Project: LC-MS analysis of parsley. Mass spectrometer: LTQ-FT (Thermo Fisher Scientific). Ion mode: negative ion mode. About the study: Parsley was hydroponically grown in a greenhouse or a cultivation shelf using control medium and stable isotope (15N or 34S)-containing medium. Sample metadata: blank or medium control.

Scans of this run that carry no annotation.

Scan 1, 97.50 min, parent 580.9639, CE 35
m_z: [564.333, 563.436, 562.475, 545.373, 539.325, 537.466, 536.407, 535.496, 523.561, 522.505, 521.365, 519.766, 519.029, 512.872, 507.689, 493.590, 491.575, 451.257, 330.973, 318.970, 281.043, 269.129]
RelativeIntensity: [9, 100, 61, 12, 12, 60, 47, 16, 25, 17, 25, 12, 36, 14, 18, 8, 14, 11, 11, 10, 9, 8]

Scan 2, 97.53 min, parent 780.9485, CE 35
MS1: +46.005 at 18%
m_z: [763.452, 762.424, 744.750, 736.903, 734.473, 732.733, 726.201, 720.779, 692.851, 659.284, 592.645, 583.871, 581.156, 551.651, 549.675, 431.120, 381.160, 358.043, 331.044, 319.010, 281.055, 269.004]
RelativeIntensity: [15, 100, 6, 6, 8, 4, 9, 5, 7, 4, 5, 5, 13, 7, 4, 5, 9, 6, 6, 5, 14, 8]

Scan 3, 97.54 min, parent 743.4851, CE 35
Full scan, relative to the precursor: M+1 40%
m_z: [729.023, 727.886, 724.881, 711.386, 709.613, 704.828, 701.677, 700.639, 699.508, 687.605, 685.596, 681.000, 679.127, 677.474, 661.079, 575.874, 509.347, 508.233, 507.199, 488.586, 415.411, 413.491]
RelativeIntensity: [4, 17, 5, 3, 6, 3, 19, 9, 6, 9, 6, 100, 3, 4, 3, 4, 66, 71, 23, 5, 3, 10]

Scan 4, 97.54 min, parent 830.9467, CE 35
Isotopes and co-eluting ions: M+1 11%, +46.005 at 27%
m_z: [813.597, 812.510, 810.813, 803.208, 787.532, 784.699, 776.087, 770.325, 769.548, 743.673, 681.597, 648.173, 630.994, 577.549, 553.385, 532.625, 519.745, 481.401, 431.133, 331.077, 268.953, 255.204]
RelativeIntensity: [31, 40, 69, 35, 38, 38, 43, 91, 34, 40, 29, 32, 42, 100, 63, 24, 51, 45, 29, 38, 39, 23]

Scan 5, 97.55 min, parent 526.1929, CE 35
m_z: [509.312, 508.397, 507.399, 492.746, 490.305, 489.508, 481.565, 480.417, 477.543, 468.560, 466.508, 465.447, 464.198, 463.392, 451.340, 445.663, 439.118, 437.391, 435.424, 393.473, 255.103, 227.170]
RelativeIntensity: [100, 55, 79, 3, 5, 9, 13, 6, 4, 3, 3, 31, 8, 17, 4, 3, 3, 3, 3, 3, 4, 3]

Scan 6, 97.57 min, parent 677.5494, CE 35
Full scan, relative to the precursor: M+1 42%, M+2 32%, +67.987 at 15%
m_z: [660.615, 659.646, 658.578, 657.014, 641.521, 637.148, 633.496, 631.296, 619.747, 617.529, 615.632, 613.039, 603.676, 601.436, 592.991, 579.520, 573.779, 481.554, 479.526, 477.571, 441.257, 433.332]
RelativeIntensity: [15, 100, 10, 11, 22, 7, 41, 21, 8, 12, 32, 20, 7, 9, 11, 8, 5, 9, 6, 6, 12, 12]

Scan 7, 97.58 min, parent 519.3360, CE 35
m_z: [504.444, 503.444, 502.374, 501.388, 499.574, 491.569, 485.431, 481.290, 477.419, 476.360, 475.403, 473.137, 465.376, 463.495, 459.512, 457.680, 451.134, 329.403, 266.213, 265.072, 263.046, 231.090]
RelativeIntensity: [17, 42, 38, 100, 1, 1, 1, 1, 4, 9, 27, 1, 4, 3, 2, 2, 1, 1, 2, 11, 1, 1]

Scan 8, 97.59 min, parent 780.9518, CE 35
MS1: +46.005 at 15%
m_z: [763.544, 762.590, 737.588, 736.519, 734.164, 726.772, 720.758, 700.363, 691.238, 676.763, 607.456, 579.466, 570.301, 532.510, 526.325, 525.280, 467.744, 331.247, 319.323, 302.253, 281.154, 269.003]
RelativeIntensity: [15, 100, 4, 3, 3, 4, 4, 5, 3, 8, 4, 3, 5, 3, 3, 4, 5, 5, 3, 4, 4, 7]

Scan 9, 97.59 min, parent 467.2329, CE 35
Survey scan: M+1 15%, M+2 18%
m_z: [451.357, 450.326, 449.270, 423.424, 422.454, 405.456]
RelativeIntensity: [5, 21, 100, 6, 2, 5]

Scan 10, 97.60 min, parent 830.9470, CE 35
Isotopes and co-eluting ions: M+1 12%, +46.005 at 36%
m_z: [815.488, 814.080, 812.768, 810.857, 792.386, 789.156, 787.568, 784.182, 776.544, 770.308, 763.768, 715.049, 592.890, 591.008, 577.304, 561.230, 514.450, 498.845, 391.280, 331.239, 319.246, 281.162]
RelativeIntensity: [36, 41, 48, 95, 33, 27, 76, 68, 100, 39, 26, 26, 20, 23, 45, 26, 44, 41, 26, 61, 22, 34]

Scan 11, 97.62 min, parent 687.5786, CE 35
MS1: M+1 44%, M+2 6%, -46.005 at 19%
m_z: [672.412, 671.309, 670.305, 669.080, 668.004, 650.302, 643.813, 642.712, 641.969, 629.797, 620.051, 617.483, 616.448, 606.490, 591.887, 588.476, 581.010, 536.982, 508.475, 444.267, 431.280, 255.291]
RelativeIntensity: [10, 2, 7, 6, 3, 4, 8, 100, 34, 2, 4, 2, 3, 2, 2, 3, 3, 5, 2, 3, 3, 2]

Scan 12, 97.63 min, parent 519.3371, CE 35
m_z: [504.428, 503.403, 502.367, 501.371, 499.346, 491.352, 477.256, 476.318, 475.326, 470.240, 464.984, 461.540, 459.948, 457.466, 451.326, 431.135, 419.339, 266.271, 265.179, 237.085, 223.109]
RelativeIntensity: [11, 37, 27, 100, 2, 1, 2, 12, 37, 1, 2, 1, 2, 2, 1, 2, 1, 3, 15, 2, 1]

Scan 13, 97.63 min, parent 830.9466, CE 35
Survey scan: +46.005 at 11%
m_z: [815.609, 813.500, 810.952, 794.564, 784.479, 776.669, 770.700, 769.314, 749.293, 743.776, 680.861, 631.104, 577.452, 575.368, 430.805, 406.933, 392.679, 381.024, 368.999, 331.064, 319.229, 279.272]
RelativeIntensity: [69, 71, 63, 21, 55, 100, 75, 41, 20, 38, 32, 19, 47, 32, 27, 21, 22, 36, 29, 26, 58, 32]

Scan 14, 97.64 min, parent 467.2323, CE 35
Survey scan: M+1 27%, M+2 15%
m_z: [452.284, 451.337, 450.285, 449.364, 448.736, 447.041, 431.457, 423.485, 422.722, 421.328, 407.356]
RelativeIntensity: [2, 4, 25, 100, 12, 1, 2, 7, 3, 2, 2]

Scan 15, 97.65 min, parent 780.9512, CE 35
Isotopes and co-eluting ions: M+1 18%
m_z: [764.122, 763.429, 762.513, 761.224, 754.365, 744.581, 743.782, 739.589, 737.771, 736.415, 722.900, 678.627, 676.539, 674.474, 664.644, 630.464, 531.197, 524.172, 380.915, 331.182, 281.207, 277.131]
RelativeIntensity: [5, 8, 100, 11, 4, 9, 5, 5, 4, 12, 5, 4, 5, 3, 3, 4, 4, 5, 5, 9, 5, 4]

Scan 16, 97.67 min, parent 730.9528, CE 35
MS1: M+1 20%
m_z: [714.378, 713.597, 712.288, 697.213, 691.147, 686.410, 684.327, 671.364, 669.777, 663.314, 662.186, 603.370, 531.239, 489.370, 431.096, 381.198, 377.043, 370.441, 283.283, 280.940, 276.158, 218.942]
RelativeIntensity: [21, 100, 56, 14, 16, 27, 16, 21, 36, 20, 18, 19, 18, 16, 21, 19, 15, 37, 14, 15, 16, 13]

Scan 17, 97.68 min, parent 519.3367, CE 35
m_z: [504.477, 503.333, 502.415, 501.412, 499.074, 478.450, 477.389, 476.441, 475.390, 473.136, 465.411, 463.337, 459.240, 457.515, 451.285, 432.400, 266.094, 265.073, 263.191]
RelativeIntensity: [18, 40, 36, 100, 2, 1, 3, 10, 35, 2, 2, 4, 2, 3, 4, 2, 2, 12, 3]

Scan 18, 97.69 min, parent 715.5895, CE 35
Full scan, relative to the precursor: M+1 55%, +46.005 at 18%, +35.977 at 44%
m_z: [699.596, 698.236, 695.091, 693.876, 684.590, 679.400, 671.494, 670.072, 669.262, 575.287, 461.430, 249.135]
RelativeIntensity: [100, 2, 1, 1, 1, 1, 2, 4, 4, 2, 48, 1]

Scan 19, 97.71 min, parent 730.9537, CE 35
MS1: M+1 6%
m_z: [713.544, 712.519, 711.142, 694.545, 687.687, 686.567, 685.106, 684.408, 671.027, 669.574, 629.865, 586.265, 531.085, 480.985, 476.452, 467.436, 449.532, 380.783, 332.152, 331.134, 310.157, 280.978]
RelativeIntensity: [46, 100, 15, 16, 16, 33, 34, 22, 15, 18, 12, 16, 24, 24, 19, 19, 23, 17, 13, 22, 14, 58]

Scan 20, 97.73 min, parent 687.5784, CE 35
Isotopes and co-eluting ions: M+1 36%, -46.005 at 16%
m_z: [679.732, 672.028, 670.060, 669.182, 660.850, 645.241, 644.545, 643.439, 642.611, 641.783, 630.013, 627.487, 624.984, 606.347, 596.358, 586.733, 580.882, 537.224, 482.543, 457.179, 435.101, 281.331]
RelativeIntensity: [1, 4, 8, 8, 1, 4, 5, 2, 100, 11, 2, 2, 1, 1, 3, 1, 2, 2, 1, 1, 3, 2]

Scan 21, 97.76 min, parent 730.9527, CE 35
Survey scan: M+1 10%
m_z: [715.577, 714.794, 713.161, 712.228, 711.053, 710.353, 696.467, 692.115, 686.474, 684.230, 671.636, 667.128, 662.704, 657.375, 656.350, 655.361, 480.943, 431.098, 381.071, 331.104, 281.030, 219.149]
RelativeIntensity: [27, 30, 87, 100, 28, 42, 51, 25, 35, 86, 62, 26, 50, 28, 24, 28, 98, 26, 34, 46, 64, 23]

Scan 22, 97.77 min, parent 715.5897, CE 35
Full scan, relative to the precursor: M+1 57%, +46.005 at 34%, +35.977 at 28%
m_z: [699.603, 697.337, 669.543, 653.359, 627.899, 467.351, 463.036, 461.351]
RelativeIntensity: [100, 4, 6, 1, 1, 2, 1, 37]

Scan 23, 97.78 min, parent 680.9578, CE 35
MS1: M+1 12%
m_z: [671.462, 663.629, 662.541, 660.924, 648.718, 637.395, 634.357, 623.432, 622.730, 621.908, 620.976, 607.423, 603.229, 595.124, 566.692, 538.594, 520.619, 451.456, 431.288, 380.870, 331.064, 275.270]
RelativeIntensity: [16, 53, 100, 9, 14, 30, 17, 13, 15, 11, 13, 28, 27, 9, 20, 12, 10, 12, 16, 27, 22, 11]

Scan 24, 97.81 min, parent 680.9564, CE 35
m_z: [663.368, 662.549, 660.958, 644.593, 637.380, 636.652, 634.516, 619.775, 618.701, 612.249, 603.749, 600.100, 564.590, 548.750, 536.913, 516.076, 507.866, 490.328, 481.113, 437.413, 281.130, 219.142]
RelativeIntensity: [15, 100, 20, 10, 10, 14, 31, 16, 18, 19, 8, 12, 8, 15, 12, 8, 8, 12, 14, 9, 14, 6]

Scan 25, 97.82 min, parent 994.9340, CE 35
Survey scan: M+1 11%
m_z: [977.496, 976.588, 974.604, 955.962, 951.444, 950.788, 948.667, 936.861, 930.960, 928.769, 926.912, 903.014, 763.175, 744.638, 722.862, 618.205, 550.597, 411.119, 361.120, 293.174]
RelativeIntensity: [3, 5, 5, 2, 10, 16, 9, 3, 100, 5, 10, 3, 6, 3, 3, 2, 4, 3, 5, 2]

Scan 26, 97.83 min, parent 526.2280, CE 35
m_z: [510.516, 509.303, 507.334, 492.373, 483.374, 482.422, 481.576, 480.423, 479.786, 468.391, 467.379, 466.464, 464.803, 463.557, 451.361, 445.512, 438.329, 422.355, 420.354, 409.246, 272.943, 258.854]
RelativeIntensity: [4, 100, 51, 3, 2, 4, 4, 7, 7, 3, 5, 6, 4, 11, 8, 2, 2, 4, 4, 3, 2, 3]

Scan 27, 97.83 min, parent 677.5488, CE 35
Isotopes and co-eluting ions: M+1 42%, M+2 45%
m_z: [661.338, 660.608, 659.616, 651.621, 641.991, 634.682, 633.690, 632.719, 618.723, 617.416, 615.587, 613.389, 611.476, 593.054, 591.655, 590.250, 583.129, 553.040, 535.566, 507.911, 489.240, 431.889]
RelativeIntensity: [11, 67, 100, 6, 20, 21, 35, 18, 11, 22, 21, 9, 9, 14, 6, 13, 6, 8, 10, 7, 9, 6]

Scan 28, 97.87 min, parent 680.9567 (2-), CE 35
m_z: [663.514, 662.339, 660.940, 644.657, 640.917, 637.389, 636.503, 634.689, 622.580, 621.559, 620.587, 619.730, 618.653, 612.515, 606.827, 585.256, 569.152, 387.430, 331.128, 313.361, 280.936, 278.249]
RelativeIntensity: [56, 100, 33, 10, 16, 26, 11, 17, 12, 10, 10, 13, 26, 24, 15, 19, 11, 9, 14, 20, 33, 11]

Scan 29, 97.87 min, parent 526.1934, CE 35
m_z: [511.336, 510.138, 509.284, 508.484, 507.452, 491.402, 490.532, 489.310, 481.575, 480.515, 479.653, 468.379, 467.250, 466.486, 465.361, 464.448, 463.499, 451.318, 445.447, 437.719, 410.174, 312.263]
RelativeIntensity: [4, 3, 100, 47, 49, 2, 2, 5, 11, 18, 7, 4, 3, 5, 11, 3, 10, 4, 2, 3, 3, 2]

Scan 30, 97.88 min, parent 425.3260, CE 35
m_z: [408.913, 407.344, 405.071, 395.296, 389.252, 383.300, 381.382, 379.397, 367.364, 365.321, 363.395, 351.253, 345.284, 337.307, 335.813, 327.281, 314.906, 311.343, 309.380, 283.243, 266.835, 255.155]
RelativeIntensity: [3, 100, 8, 5, 14, 3, 24, 17, 6, 10, 52, 3, 2, 3, 2, 2, 1, 2, 1, 1, 1, 2]

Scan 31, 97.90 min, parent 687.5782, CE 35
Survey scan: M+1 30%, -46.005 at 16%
m_z: [671.368, 669.817, 669.116, 667.264, 643.436, 641.621, 627.487, 625.620, 620.068, 611.809, 589.623, 583.418, 567.558, 517.413, 383.153, 365.259, 275.063]
RelativeIntensity: [2, 4, 2, 3, 3, 100, 2, 1, 1, 1, 1, 1, 1, 1, 1, 1, 1]

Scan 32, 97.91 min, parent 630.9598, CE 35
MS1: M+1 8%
m_z: [613.454, 612.611, 597.252, 595.196, 587.708, 586.813, 585.157, 583.745, 571.600, 529.824, 469.817, 431.079, 381.174, 370.110, 369.216, 359.074, 349.075, 331.221, 319.064, 292.725, 281.026, 219.151]
RelativeIntensity: [82, 100, 12, 21, 32, 17, 31, 12, 29, 27, 18, 21, 41, 12, 14, 17, 14, 37, 14, 12, 24, 14]

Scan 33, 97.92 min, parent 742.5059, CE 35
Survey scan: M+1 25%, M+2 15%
m_z: [724.470, 723.494, 706.297, 698.657, 697.861, 695.950, 678.394, 674.317, 661.721, 619.498, 614.184, 607.521, 543.160, 527.955, 505.305, 479.697, 464.557, 451.492, 412.254, 394.464, 313.125, 278.279]
RelativeIntensity: [15, 7, 4, 4, 5, 2, 2, 2, 2, 5, 2, 3, 2, 3, 4, 3, 2, 2, 100, 2, 2, 2]

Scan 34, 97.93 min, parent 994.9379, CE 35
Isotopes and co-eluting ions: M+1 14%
m_z: [977.714, 976.209, 974.777, 968.441, 966.301, 962.196, 950.368, 948.667, 935.124, 933.141, 930.949, 910.639, 909.073, 905.707, 902.833, 862.836, 805.321, 579.591, 330.915, 298.288]
RelativeIntensity: [7, 2, 17, 4, 6, 6, 9, 4, 3, 8, 100, 9, 5, 3, 4, 11, 6, 5, 3, 4]

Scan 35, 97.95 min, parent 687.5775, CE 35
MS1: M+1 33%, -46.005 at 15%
m_z: [671.524, 670.195, 669.193, 667.149, 643.977, 643.285, 641.622, 631.223, 629.057, 627.376, 625.477, 613.268, 602.134, 582.966, 543.806, 485.259, 450.426, 434.136, 433.393, 416.979, 395.463, 356.378]
RelativeIntensity: [4, 2, 7, 2, 5, 2, 100, 4, 2, 2, 1, 1, 1, 2, 2, 4, 2, 2, 2, 2, 2, 1]

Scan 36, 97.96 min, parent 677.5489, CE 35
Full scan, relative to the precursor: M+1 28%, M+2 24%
m_z: [659.592, 658.895, 641.281, 633.711, 632.719, 631.505, 625.339, 619.634, 615.577, 613.150, 609.392, 603.370, 553.372, 550.486, 523.272, 517.611, 440.355, 423.149, 421.248, 407.352, 383.201, 355.363]
RelativeIntensity: [100, 16, 19, 52, 18, 57, 7, 17, 49, 9, 9, 12, 7, 7, 12, 12, 8, 10, 18, 7, 14, 10]

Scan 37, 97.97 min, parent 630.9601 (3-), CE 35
m_z: [613.462, 612.358, 611.073, 609.491, 601.782, 595.232, 594.181, 586.229, 585.070, 584.001, 573.503, 571.521, 558.677, 471.297, 459.282, 446.318, 380.846, 337.835, 331.077, 319.039, 281.097, 182.966]
RelativeIntensity: [46, 100, 17, 13, 11, 18, 14, 27, 17, 18, 13, 32, 12, 17, 23, 15, 33, 20, 26, 35, 19, 11]

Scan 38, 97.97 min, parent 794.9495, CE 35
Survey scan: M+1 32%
m_z: [776.665, 775.015, 760.703, 758.806, 750.834, 748.544, 747.250, 734.722, 731.023, 726.351, 720.454, 713.417, 690.390, 664.583, 636.788, 635.368, 614.238, 538.304, 537.346, 464.167, 420.399, 377.056]
RelativeIntensity: [12, 5, 2, 3, 2, 84, 1, 2, 100, 2, 2, 1, 1, 2, 2, 2, 1, 8, 3, 3, 2, 2]

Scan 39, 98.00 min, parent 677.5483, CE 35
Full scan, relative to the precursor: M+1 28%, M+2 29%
m_z: [660.255, 659.484, 657.153, 641.667, 635.556, 634.052, 633.331, 631.398, 617.395, 616.439, 615.636, 609.707, 605.666, 591.493, 589.765, 549.638, 489.048, 451.057, 441.210, 387.132, 312.987, 295.064]
RelativeIntensity: [12, 100, 13, 29, 7, 11, 48, 20, 12, 9, 30, 7, 10, 17, 12, 6, 7, 14, 12, 8, 9, 6]

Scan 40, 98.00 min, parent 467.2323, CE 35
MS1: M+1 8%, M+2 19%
m_z: [452.395, 451.343, 450.258, 449.288, 431.380, 423.419, 422.395, 409.424]
RelativeIntensity: [1, 4, 23, 100, 1, 4, 1, 1]

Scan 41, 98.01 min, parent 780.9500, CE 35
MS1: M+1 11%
m_z: [763.483, 762.630, 761.372, 754.299, 747.338, 745.230, 737.581, 736.632, 735.863, 734.379, 720.768, 716.830, 712.454, 708.394, 695.685, 668.687, 622.695, 521.071, 507.705, 381.144, 331.223, 326.193]
RelativeIntensity: [15, 100, 4, 7, 4, 6, 10, 11, 4, 6, 4, 3, 8, 5, 5, 5, 8, 3, 4, 6, 3, 4]

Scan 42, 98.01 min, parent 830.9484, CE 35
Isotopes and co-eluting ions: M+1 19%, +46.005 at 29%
m_z: [815.203, 812.357, 806.805, 797.943, 794.427, 785.879, 784.458, 779.819, 773.506, 771.781, 770.583, 763.396, 751.357, 749.346, 658.223, 577.503, 558.330, 547.187, 413.504, 383.463, 380.994, 281.157]
RelativeIntensity: [19, 31, 45, 17, 83, 86, 58, 17, 32, 16, 43, 32, 16, 30, 24, 100, 35, 16, 22, 16, 18, 29]

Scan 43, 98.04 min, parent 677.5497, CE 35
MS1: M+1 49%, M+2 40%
m_z: [660.930, 659.620, 658.567, 649.764, 641.362, 635.846, 633.666, 632.456, 631.293, 619.403, 617.703, 615.780, 613.109, 609.237, 603.419, 601.629, 593.065, 579.721, 565.496, 493.714, 472.166, 441.366]
RelativeIntensity: [9, 100, 15, 8, 20, 19, 59, 24, 22, 23, 12, 56, 8, 8, 9, 9, 8, 17, 8, 14, 7, 8]

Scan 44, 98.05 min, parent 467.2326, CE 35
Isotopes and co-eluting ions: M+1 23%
m_z: [452.365, 451.321, 450.342, 449.273, 423.480, 422.739]
RelativeIntensity: [2, 3, 19, 100, 4, 2]

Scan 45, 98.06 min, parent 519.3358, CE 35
m_z: [504.483, 503.414, 502.370, 501.341, 491.581, 483.834, 477.514, 476.408, 475.366, 473.301, 463.324, 458.956, 457.287, 266.218, 265.200, 178.801]
RelativeIntensity: [13, 35, 39, 100, 2, 1, 3, 10, 38, 1, 4, 3, 3, 1, 15, 1]

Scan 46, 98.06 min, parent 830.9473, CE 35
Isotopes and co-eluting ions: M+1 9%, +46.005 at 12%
m_z: [825.491, 815.847, 811.984, 794.706, 791.000, 787.254, 784.661, 776.519, 770.271, 634.233, 577.288, 553.228, 537.677, 503.472, 500.231, 463.223, 460.253, 431.019, 421.138, 296.944, 280.973, 268.976]
RelativeIntensity: [31, 32, 26, 56, 19, 31, 78, 100, 64, 22, 41, 31, 19, 28, 18, 20, 19, 20, 38, 26, 23, 30]

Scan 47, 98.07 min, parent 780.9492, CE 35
m_z: [772.470, 763.627, 762.536, 744.485, 736.338, 734.343, 724.529, 720.723, 712.684, 701.659, 689.083, 631.225, 622.786, 601.619, 593.129, 532.234, 493.973, 480.991, 430.948, 429.152, 381.183, 280.988]
RelativeIntensity: [3, 8, 100, 9, 5, 3, 2, 9, 6, 3, 4, 4, 5, 4, 3, 3, 3, 6, 3, 3, 3, 3]

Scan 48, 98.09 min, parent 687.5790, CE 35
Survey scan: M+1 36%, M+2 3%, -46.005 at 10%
m_z: [673.075, 672.312, 671.363, 670.256, 652.339, 648.967, 642.783, 642.011, 637.571, 633.685, 629.082, 627.855, 620.901, 603.237, 584.262, 498.990, 461.529, 459.135, 438.150, 436.805, 434.977, 433.944]
RelativeIntensity: [2, 2, 8, 10, 2, 2, 100, 21, 2, 3, 2, 3, 2, 3, 3, 3, 3, 1, 2, 3, 2, 2]

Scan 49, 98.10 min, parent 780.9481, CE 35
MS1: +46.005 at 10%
m_z: [763.562, 762.734, 762.133, 761.109, 753.372, 745.702, 744.356, 737.480, 736.386, 734.726, 733.893, 722.265, 720.606, 686.529, 680.862, 575.367, 556.517, 507.532, 491.342, 409.306, 381.125, 299.311]
RelativeIntensity: [8, 100, 13, 9, 5, 5, 6, 5, 14, 7, 5, 5, 8, 5, 4, 4, 5, 3, 4, 5, 4, 3]

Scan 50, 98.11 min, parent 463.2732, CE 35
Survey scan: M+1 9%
m_z: [448.309, 447.375, 446.530, 445.306, 443.435, 435.213, 431.477, 423.034, 419.509, 417.121, 405.335, 403.292, 395.183, 383.324, 375.326, 332.831, 209.027, 194.937, 178.966]
RelativeIntensity: [29, 100, 28, 57, 2, 2, 1, 1, 6, 3, 2, 3, 1, 2, 2, 2, 10, 1, 2]

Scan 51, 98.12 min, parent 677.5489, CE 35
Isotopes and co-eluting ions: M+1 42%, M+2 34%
m_z: [662.860, 661.548, 660.404, 659.044, 649.538, 643.257, 636.029, 635.360, 633.149, 625.467, 621.776, 619.349, 617.580, 616.704, 611.197, 591.122, 577.522, 575.758, 563.705, 549.475, 521.275, 507.689]
RelativeIntensity: [5, 100, 36, 12, 8, 28, 10, 29, 21, 5, 6, 22, 14, 8, 7, 8, 7, 7, 14, 6, 8, 20]

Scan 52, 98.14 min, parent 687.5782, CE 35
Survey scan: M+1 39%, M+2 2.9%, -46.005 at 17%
m_z: [672.438, 671.352, 670.300, 669.272, 668.002, 660.730, 652.143, 644.518, 642.633, 630.262, 627.600, 601.669, 582.181, 549.428, 530.500, 522.569, 464.515, 410.088, 407.313, 390.919, 289.308, 282.345]
RelativeIntensity: [6, 6, 8, 2, 3, 1, 2, 3, 100, 1, 2, 2, 1, 1, 2, 1, 1, 2, 2, 2, 1, 1]

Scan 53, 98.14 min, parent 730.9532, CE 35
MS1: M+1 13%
m_z: [714.666, 713.513, 712.530, 686.934, 685.789, 685.016, 668.064, 651.712, 530.752, 499.586, 481.107, 465.223, 437.291, 419.157, 381.105, 369.098, 331.027, 318.950, 307.264, 280.922, 279.288, 269.205]
RelativeIntensity: [23, 58, 100, 12, 28, 27, 15, 14, 41, 13, 27, 17, 18, 15, 17, 17, 19, 15, 18, 42, 31, 21]

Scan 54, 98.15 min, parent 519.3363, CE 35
m_z: [504.331, 503.388, 502.486, 501.378, 499.311, 491.338, 478.265, 477.388, 476.381, 475.381, 463.394, 461.273, 457.477, 335.135, 293.182, 266.028, 265.129, 262.860, 237.003, 221.041]
RelativeIntensity: [12, 45, 38, 100, 1, 2, 2, 4, 17, 34, 2, 2, 2, 1, 2, 2, 15, 1, 2, 1]

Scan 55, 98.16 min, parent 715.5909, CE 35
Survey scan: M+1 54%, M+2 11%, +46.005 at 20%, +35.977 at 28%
m_z: [699.617, 697.281, 684.763, 669.887, 669.170, 655.613, 489.429, 465.446, 461.453]
RelativeIntensity: [100, 4, 2, 1, 2, 2, 1, 1, 46]

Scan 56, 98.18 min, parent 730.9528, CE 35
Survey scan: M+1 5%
m_z: [714.231, 713.318, 712.306, 711.191, 695.972, 694.486, 686.482, 684.413, 667.473, 658.537, 642.802, 618.894, 582.286, 580.989, 530.900, 476.412, 406.234, 381.085, 369.027, 331.080, 319.184, 281.089]
RelativeIntensity: [34, 100, 47, 41, 20, 20, 88, 77, 27, 27, 28, 20, 27, 27, 21, 21, 21, 33, 37, 43, 24, 27]

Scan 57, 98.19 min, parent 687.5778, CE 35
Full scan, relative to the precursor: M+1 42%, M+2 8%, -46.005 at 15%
m_z: [684.739, 671.389, 670.393, 669.556, 668.813, 652.044, 644.415, 643.301, 642.603, 630.336, 608.927, 598.446, 588.219, 584.276, 572.712, 486.822, 463.684, 454.335, 431.209, 426.454, 397.383, 331.199]
RelativeIntensity: [1, 5, 9, 2, 6, 3, 8, 2, 100, 1, 6, 1, 2, 1, 2, 4, 2, 2, 2, 2, 1, 2]

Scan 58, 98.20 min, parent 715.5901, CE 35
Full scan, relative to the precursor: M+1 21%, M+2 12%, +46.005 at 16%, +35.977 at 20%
m_z: [699.638, 697.615, 696.220, 683.415, 674.462, 669.381, 655.351, 653.913, 461.394, 421.063]
RelativeIntensity: [100, 6, 1, 1, 1, 4, 2, 2, 51, 1]

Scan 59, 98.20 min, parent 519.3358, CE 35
m_z: [504.432, 503.434, 502.454, 501.355, 476.415, 475.341, 473.569, 465.522, 463.156, 459.421, 431.256, 372.220, 308.296, 266.132, 265.125, 263.044, 205.140]
RelativeIntensity: [8, 43, 27, 100, 7, 38, 3, 1, 5, 2, 2, 1, 1, 2, 10, 2, 1]

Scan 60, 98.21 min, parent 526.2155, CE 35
m_z: [510.496, 509.309, 508.541, 507.441, 489.786, 482.815, 481.390, 479.925, 468.552, 463.365, 452.958, 449.516, 446.335, 445.509, 437.683, 409.336, 397.290, 384.267, 356.367, 352.394, 340.286, 272.977]
RelativeIntensity: [1, 100, 49, 54, 3, 2, 9, 19, 4, 12, 3, 2, 2, 3, 5, 2, 2, 1, 4, 2, 2, 4]

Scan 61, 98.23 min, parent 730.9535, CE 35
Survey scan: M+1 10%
m_z: [715.391, 714.461, 713.606, 712.503, 711.012, 687.677, 686.504, 684.161, 678.798, 669.878, 657.254, 632.105, 626.786, 538.996, 531.148, 469.854, 429.276, 381.065, 331.106, 314.155, 281.030, 269.042]
RelativeIntensity: [19, 41, 65, 100, 49, 27, 37, 38, 14, 20, 18, 18, 17, 18, 22, 22, 16, 52, 32, 19, 61, 27]

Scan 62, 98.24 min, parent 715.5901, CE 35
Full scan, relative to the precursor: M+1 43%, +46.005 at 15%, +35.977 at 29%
m_z: [708.906, 699.633, 697.790, 697.186, 696.462, 695.044, 683.448, 679.099, 671.955, 669.840, 461.382]
RelativeIntensity: [1, 100, 4, 4, 1, 2, 3, 1, 2, 2, 44]

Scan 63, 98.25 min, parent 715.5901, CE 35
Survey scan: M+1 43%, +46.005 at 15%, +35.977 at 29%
m_z: [700.698, 699.834, 698.469, 697.782, 697.105, 694.530, 685.366, 684.444, 680.604, 673.450, 670.289, 650.858, 622.957, 565.124, 500.711, 466.407, 462.389, 461.385, 386.250, 357.193, 337.297, 255.232]
RelativeIntensity: [100, 44, 3, 1, 2, 2, 3, 2, 3, 3, 2, 1, 1, 2, 2, 1, 38, 49, 1, 1, 1, 1]
